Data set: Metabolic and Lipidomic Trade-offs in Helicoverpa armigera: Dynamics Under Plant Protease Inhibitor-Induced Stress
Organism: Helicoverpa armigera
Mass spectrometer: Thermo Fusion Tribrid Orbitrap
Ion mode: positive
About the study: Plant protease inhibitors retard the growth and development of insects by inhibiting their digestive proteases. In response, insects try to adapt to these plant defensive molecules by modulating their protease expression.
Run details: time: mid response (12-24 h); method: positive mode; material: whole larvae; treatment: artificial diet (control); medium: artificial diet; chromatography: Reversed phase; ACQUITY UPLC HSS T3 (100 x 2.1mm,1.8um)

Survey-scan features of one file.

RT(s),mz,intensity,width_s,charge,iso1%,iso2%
63,427.243,1.9e5,19,-,-,-
63,372.308,1.5e5,11,-,-,-
63,408.291,1.3e5,13,-,-,-
63,530.271,1.2e5,12,-,-,-
63,474.282,1.0e5,12,-,-,-
65,274.286,8.5e5,12,-,-,-
65,427.314,7.2e5,11,1,25,-
65,340.280,6.3e5,11,-,-,-
65,274.289,3.8e5,12,-,-,-
65,446.251,3.7e5,18,-,-,-
65,649.522,3.3e5,9,1,57,-
65,274.293,3.2e5,12,-,-,-
65,274.237,3.1e5,9,-,-,-
65,274.309,2.6e5,11,-,-,-
65,277.105,1.6e5,16,-,-,-
65,274.304,1.6e5,14,-,-,-
65,397.256,1.6e5,12,-,-,-
65,546.303,1.4e5,12,-,-,-
65,198.220,1.2e5,9,-,-,-
65,754.482,1.1e5,11,-,-,-
65,543.303,9.2e4,11,-,-,-
65,445.285,6.4e4,28,-,-,-
67,435.211,6.2e5,12,1,23,-
67,846.437,5.8e5,11,1,33,-
67,256.261,5.1e5,11,-,-,-
67,275.624,3.7e5,9,-,-,-
67,272.930,3.5e5,9,-,-,-
67,318.308,2.8e5,9,-,-,-
67,415.192,2.7e5,12,-,-,-
67,414.282,2.6e5,11,-,-,-
67,319.295,2.3e5,14,-,-,-
67,341.193,2.2e5,9,-,-,-
67,415.229,1.5e5,16,-,-,-
67,356.253,1.3e5,12,-,-,-
67,661.271,1.2e5,12,-,-,-
67,533.337,1.0e5,12,-,-,-
67,453.183,9.2e4,19,-,-,-
67,526.286,6.2e4,30,-,-,-
69,456.166,3.6e5,14,1,16,-
69,371.276,2.5e5,12,-,-,-
